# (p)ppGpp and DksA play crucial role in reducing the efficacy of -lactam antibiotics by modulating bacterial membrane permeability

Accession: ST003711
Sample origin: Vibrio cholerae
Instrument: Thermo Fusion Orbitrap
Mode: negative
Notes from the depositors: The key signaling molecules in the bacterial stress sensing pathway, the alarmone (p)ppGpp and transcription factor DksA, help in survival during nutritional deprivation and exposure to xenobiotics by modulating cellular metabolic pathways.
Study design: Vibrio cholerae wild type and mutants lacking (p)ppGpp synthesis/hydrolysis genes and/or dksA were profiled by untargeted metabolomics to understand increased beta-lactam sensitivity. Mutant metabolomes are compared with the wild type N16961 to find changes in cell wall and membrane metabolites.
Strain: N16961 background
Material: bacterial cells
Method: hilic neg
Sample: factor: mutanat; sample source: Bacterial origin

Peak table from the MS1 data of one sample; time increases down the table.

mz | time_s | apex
306.7701 | 352 | 6.1e3
159.9922 | 352 | 5.3e3
278.9293 | 352 | 5.3e3
392.8803 | 352 | 5.3e3
129.0192 | 354 | 5.3e4
205.0830 | 354 | 1.0e4
156.0302 | 354 | 1.0e4
344.7913 | 354 | 9.6e3
248.8115 | 354 | 8.1e3
328.8174 | 354 | 7.5e3
169.8770 | 354 | 7.2e3
288.8875 | 354 | 6.8e3
362.8201 | 354 | 6.7e3
418.5614 | 354 | 5.8e3
259.1301 | 356 | 4.3e4
784.1505 | 356 | 3.2e4
403.5558 | 356 | 2.2e4
318.8354 | 356 | 2.0e4
316.1516 | 356 | 1.8e4
270.8587 | 356 | 1.5e4
294.9032 | 356 | 1.4e4
346.1622 | 356 | 1.2e4
368.8358 | 356 | 1.1e4
302.8615 | 356 | 8.8e3
374.0873 | 356 | 7.8e3
332.1465 | 356 | 7.4e3
155.0713 | 356 | 5.0e3
151.0611 | 356 | 5.0e3
383.0524 | 358 | 4.5e4
244.9028 | 358 | 3.8e4
268.9473 | 358 | 2.7e4
161.0567 | 358 | 2.6e4
766.1085 | 358 | 2.0e4
425.5691 | 358 | 2.0e4
206.9468 | 358 | 1.7e4
320.8328 | 358 | 1.6e4
215.9368 | 358 | 1.5e4
246.9002 | 358 | 1.3e4
342.8799 | 358 | 1.3e4
228.9289 | 358 | 1.2e4
252.9734 | 358 | 1.1e4
804.0650 | 358 | 9.9e3
390.9530 | 358 | 7.5e3
131.0461 | 358 | 7.2e3
190.9728 | 358 | 5.3e3
304.9918 | 359 | 5.4e4
399.0465 | 359 | 4.1e4
352.9970 | 359 | 4.1e4
716.0517 | 359 | 3.0e4
132.9963 | 359 | 2.5e4
132.9949 | 359 | 2.1e4
354.9940 | 359 | 2.1e4
289.0180 | 359 | 1.6e4
356.9928 | 359 | 1.5e4
234.0620 | 359 | 1.3e4
357.5225 | 359 | 1.0e4
132.6066 | 359 | 9.2e3
133.4234 | 359 | 9.1e3
133.0318 | 359 | 8.7e3
169.0869 | 359 | 4.9e3
281.9789 | 361 | 5.0e4
717.2955 | 361 | 3.2e4
358.1440 | 361 | 3.1e4
72.9929 | 361 | 3.0e4
378.0980 | 361 | 2.4e4
596.0206 | 361 | 2.4e4
221.9756 | 361 | 2.3e4
266.0051 | 361 | 2.3e4
404.9876 | 361 | 2.2e4
442.9435 | 361 | 2.1e4
204.0045 | 361 | 1.7e4
186.0174 | 361 | 1.5e4
267.9634 | 361 | 1.5e4
408.9651 | 361 | 1.4e4
628.0567 | 361 | 1.4e4
337.5366 | 361 | 1.1e4
331.9478 | 361 | 1.1e4
246.9976 | 361 | 1.0e4
351.9975 | 361 | 6.9e3
283.9771 | 361 | 6.8e3
791.0841 | 363 | 4.9e4
308.9922 | 363 | 3.7e4
829.0399 | 363 | 3.5e4
538.0464 | 363 | 3.4e4
390.9930 | 363 | 3.2e4
264.0727 | 363 | 2.9e4
146.0245 | 363 | 2.9e4
181.9859 | 363 | 2.5e4
646.2583 | 363 | 2.1e4
321.0496 | 363 | 1.5e4
576.0023 | 363 | 1.5e4
146.5153 | 363 | 1.3e4
230.0074 | 363 | 1.1e4
163.0248 | 363 | 1.1e4
191.0674 | 363 | 1.0e4
358.0911 | 363 | 9.9e3
336.0606 | 363 | 9.0e3
185.9998 | 363 | 8.7e3
248.0777 | 363 | 8.7e3
206.0670 | 363 | 8.6e3
125.8993 | 363 | 8.2e3
218.0671 | 363 | 7.4e3
415.1837 | 363 | 7.0e3
588.0752 | 363 | 6.8e3
136.8625 | 363 | 6.2e3
226.9964 | 365 | 5.0e4
168.0278 | 365 | 4.7e4
228.0490 | 365 | 3.7e4
134.8646 | 365 | 3.7e4
123.9020 | 365 | 3.5e4
183.9707 | 365 | 3.4e4
245.9713 | 365 | 3.2e4
373.1004 | 365 | 2.9e4
319.9252 | 365 | 2.6e4
134.8659 | 365 | 2.4e4
466.9782 | 365 | 2.4e4
455.0976 | 365 | 2.4e4
288.1203 | 365 | 2.2e4
133.0284 | 365 | 2.0e4
244.0140 | 365 | 2.0e4
145.5772 | 365 | 1.9e4
294.0832 | 365 | 1.4e4
360.0704 | 365 | 1.3e4
406.5429 | 365 | 1.3e4
261.9868 | 365 | 1.1e4
318.1309 | 365 | 1.0e4
132.9988 | 365 | 9.5e3
208.0017 | 365 | 8.4e3
302.1361 | 365 | 8.3e3
206.0016 | 365 | 7.9e3
185.0932 | 365 | 6.9e3
360.1415 | 365 | 5.8e3
200.0565 | 365 | 5.5e3
878.1760 | 366 | 5.3e4
257.0070 | 366 | 5.0e4
260.0890 | 366 | 4.5e4
146.0230 | 366 | 3.3e4
231.0987 | 366 | 3.2e4
156.0665 | 366 | 2.6e4
344.0402 | 366 | 2.0e4
146.0642 | 366 | 1.7e4
136.8631 | 366 | 1.5e4
531.0652 | 366 | 1.5e4
457.5624 | 366 | 1.4e4
125.9001 | 366 | 1.4e4
98.9557 | 366 | 1.1e4
493.1093 | 366 | 1.0e4
541.0251 | 366 | 9.8e3
145.0141 | 366 | 9.3e3
192.9908 | 366 | 9.2e3
380.0596 | 366 | 8.0e3
431.1787 | 366 | 4.8e3
354.0001 | 368 | 5.2e4
356.0157 | 368 | 3.8e4
274.1047 | 368 | 3.6e4
806.3433 | 368 | 3.3e4
330.0611 | 368 | 3.1e4
376.0655 | 368 | 2.6e4
414.0211 | 368 | 2.6e4
603.0040 | 368 | 2.0e4
205.0354 | 368 | 1.9e4
431.1043 | 368 | 1.7e4
185.0568 | 368 | 9.7e3
393.9716 | 368 | 7.0e3
614.6416 | 370 | 5.6e4
160.0614 | 370 | 3.9e4
405.0917 | 370 | 2.9e4
289.1044 | 370 | 2.6e4
404.1049 | 370 | 2.5e4
516.0542 | 370 | 2.4e4
499.1075 | 370 | 2.3e4
196.9761 | 370 | 2.0e4
326.9798 | 370 | 1.9e4
215.0674 | 370 | 1.8e4
348.6053 | 370 | 1.7e4
266.9584 | 370 | 1.7e4
728.2287 | 370 | 1.4e4
606.6545 | 370 | 1.4e4
367.1493 | 370 | 1.4e4
398.0535 | 370 | 1.4e4
765.1008 | 370 | 1.2e4
687.1074 | 370 | 1.2e4
169.8769 | 370 | 9.5e3
144.0664 | 370 | 7.0e3
347.0531 | 370 | 6.9e3
321.0877 | 370 | 5.3e3
343.0202 | 372 | 4.8e4
493.0269 | 372 | 4.0e4
363.0336 | 372 | 3.9e4
603.6610 | 372 | 3.9e4
88.9879 | 372 | 2.9e4
483.0425 | 372 | 2.7e4
495.0424 | 372 | 2.2e4
463.0973 | 372 | 2.2e4
271.0340 | 372 | 2.1e4
329.0305 | 372 | 2.1e4
553.0480 | 372 | 1.8e4
436.9660 | 372 | 1.7e4
438.9817 | 372 | 1.7e4
378.9605 | 372 | 1.7e4
485.0581 | 372 | 1.4e4
242.9235 | 372 | 1.4e4
360.9848 | 372 | 1.4e4
518.0698 | 372 | 1.4e4
363.6109 | 372 | 1.4e4
543.0637 | 372 | 1.3e4
576.0754 | 372 | 1.2e4
287.0176 | 372 | 1.2e4
472.0628 | 372 | 1.2e4
337.0557 | 372 | 1.1e4
250.9939 | 372 | 8.9e3
376.9448 | 372 | 8.5e3
253.0096 | 372 | 8.0e3
442.5542 | 372 | 7.3e3
261.0019 | 372 | 6.7e3
554.0627 | 372 | 5.7e3
459.0312 | 373 | 4.5e4
482.1022 | 373 | 4.0e4
442.0526 | 373 | 2.9e4
244.9391 | 373 | 1.9e4
470.0471 | 373 | 1.7e4
334.1259 | 373 | 1.7e4
530.0683 | 373 | 1.4e4
372.6158 | 373 | 1.4e4
311.0152 | 373 | 1.4e4
496.9871 | 373 | 1.3e4
130.0509 | 373 | 1.2e4
330.6047 | 373 | 1.1e4
283.1050 | 373 | 1.1e4
351.0003 | 373 | 1.0e4
153.9909 | 373 | 1.0e4
261.0730 | 373 | 1.0e4
419.9886 | 373 | 7.6e3
243.0624 | 373 | 6.7e3
112.0232 | 373 | 6.0e3
141.0920 | 373 | 5.7e3
302.9446 | 375 | 2.7e4
358.0547 | 375 | 2.2e4
164.0386 | 375 | 2.1e4
108.9018 | 375 | 1.7e4
306.0499 | 375 | 1.7e4
203.0674 | 375 | 1.3e4
220.9711 | 375 | 1.1e4
110.8989 | 375 | 1.0e4
226.0124 | 375 | 8.2e3
100.0038 | 375 | 5.2e3
604.0703 | 377 | 4.6e4
332.9553 | 377 | 2.3e4
127.0512 | 377 | 1.6e4
320.1101 | 377 | 1.3e4
489.0419 | 379 | 5.5e4
420.0217 | 379 | 4.8e4
308.9784 | 379 | 4.3e4
364.9448 | 379 | 4.1e4
268.9162 | 379 | 3.9e4
294.9627 | 379 | 3.1e4
368.9995 | 379 | 3.0e4
431.0363 | 379 | 2.8e4
398.0262 | 379 | 2.7e4
421.0057 | 379 | 2.5e4
328.9373 | 379 | 2.2e4
166.9750 | 379 | 2.2e4
444.0328 | 379 | 2.2e4
173.0089 | 379 | 2.1e4
310.9940 | 379 | 2.0e4
96.9600 | 379 | 1.9e4
402.9952 | 379 | 1.8e4
354.9839 | 379 | 1.6e4
402.9007 | 379 | 1.6e4
136.9644 | 379 | 1.6e4
426.0574 | 379 | 1.6e4
426.0225 | 379 | 1.5e4
560.8987 | 379 | 1.5e4
270.9318 | 379 | 1.5e4
424.9660 | 379 | 1.5e4
497.0916 | 379 | 1.4e4
666.8214 | 379 | 1.1e4
468.8880 | 379 | 8.8e3
273.0020 | 379 | 7.8e3
242.9913 | 379 | 7.6e3
241.0121 | 379 | 6.0e3
432.9113 | 379 | 5.8e3
135.9708 | 379 | 5.0e3
310.9577 | 380 | 5.4e4
199.0013 | 380 | 5.0e4
590.9095 | 380 | 4.7e4
236.9572 | 380 | 4.6e4
387.0102 | 380 | 3.8e4
537.0630 | 380 | 3.3e4
214.8918 | 380 | 2.9e4
628.8653 | 380 | 2.8e4
98.9737 | 380 | 2.7e4
254.9005 | 380 | 2.7e4
726.8422 | 380 | 2.6e4
601.1389 | 380 | 2.5e4
530.8883 | 380 | 2.4e4
113.0355 | 380 | 2.3e4
296.9785 | 380 | 2.3e4
184.9857 | 380 | 2.2e4
174.9469 | 380 | 2.2e4
179.0560 | 380 | 2.1e4
221.0667 | 380 | 2.0e4
526.8334 | 380 | 2.0e4
411.0214 | 380 | 1.9e4
662.7664 | 380 | 1.7e4
688.8858 | 380 | 1.6e4
445.0161 | 380 | 1.6e4
654.9855 | 380 | 1.5e4
460.0277 | 380 | 1.5e4
378.9814 | 380 | 1.5e4
393.0442 | 380 | 1.3e4
548.8154 | 380 | 1.2e4
234.9006 | 380 | 1.2e4
476.9585 | 380 | 1.2e4
229.0230 | 380 | 1.0e4
342.9840 | 380 | 1.0e4
96.9578 | 380 | 1.0e4
179.0197 | 380 | 9.5e3
366.9604 | 380 | 9.4e3
557.0082 | 380 | 9.3e3
574.9352 | 380 | 8.8e3
341.0256 | 380 | 8.3e3
193.0239 | 380 | 7.8e3
213.0042 | 380 | 5.7e3
836.6547 | 380 | 5.5e3
454.9765 | 382 | 5.4e4
545.9355 | 382 | 4.1e4
410.0026 | 382 | 4.0e4
507.9795 | 382 | 3.8e4
643.9127 | 382 | 2.9e4
779.8452 | 382 | 1.9e4
358.9479 | 382 | 1.8e4
572.0553 | 382 | 1.7e4
741.8895 | 382 | 1.4e4
114.0195 | 382 | 1.3e4
390.9008 | 382 | 1.2e4
266.0705 | 382 | 1.2e4
549.0631 | 382 | 1.1e4
843.9214 | 382 | 1.1e4
196.9508 | 382 | 1.0e4
143.0349 | 382 | 9.3e3
877.8225 | 382 | 7.6e3
158.9253 | 382 | 6.9e3
197.8950 | 382 | 6.9e3
164.9570 | 382 | 6.3e3
171.0661 | 382 | 5.7e3
212.9806 | 382 | 5.5e3
174.0883 | 384 | 4.2e4
291.0836 | 384 | 3.6e4
131.0825 | 384 | 3.0e4
296.0518 | 384 | 2.8e4
334.0076 | 384 | 2.6e4
583.8916 | 384 | 2.6e4
610.0114 | 384 | 2.6e4
258.0386 | 384 | 2.5e4
565.0374 | 384 | 2.4e4
512.0344 | 384 | 2.4e4
287.9814 | 384 | 2.3e4
681.8683 | 384 | 2.2e4
140.0117 | 384 | 2.0e4
587.0913 | 384 | 1.8e4
431.9846 | 384 | 1.7e4
215.0458 | 384 | 1.5e4
152.9957 | 384 | 1.5e4
469.9405 | 384 | 1.3e4
665.8944 | 384 | 1.0e4
298.0100 | 384 | 9.4e3
198.0173 | 384 | 8.5e3
99.0086 | 384 | 6.7e3
246.9502 | 384 | 5.4e3
111.0086 | 386 | 4.5e4
485.9144 | 386 | 3.3e4
180.9309 | 386 | 1.9e4
621.8473 | 386 | 1.5e4
719.8241 | 386 | 1.1e4
228.0280 | 386 | 1.1e4
349.0544 | 386 | 1.0e4
605.8736 | 386 | 7.6e3
373.2095 | 386 | 6.0e3
165.0192 | 388 | 4.3e4
289.1155 | 388 | 3.5e4
602.7454 | 388 | 2.6e4
498.1610 | 388 | 1.6e4
312.8689 | 388 | 1.1e4
596.1381 | 388 | 1.0e4
514.9143 | 388 | 8.2e3
294.1794 | 388 | 8.0e3
135.0309 | 388 | 6.8e3
566.7876 | 388 | 5.7e3
425.0809 | 389 | 5.3e4
466.8123 | 389 | 3.9e4
504.7683 | 389 | 3.2e4
352.8616 | 389 | 2.5e4
216.9285 | 389 | 2.1e4
450.8385 | 389 | 1.9e4
640.7013 | 389 | 1.8e4
488.7944 | 389 | 1.6e4
586.7717 | 389 | 1.5e4
738.6780 | 389 | 9.1e3
156.9252 | 389 | 8.8e3
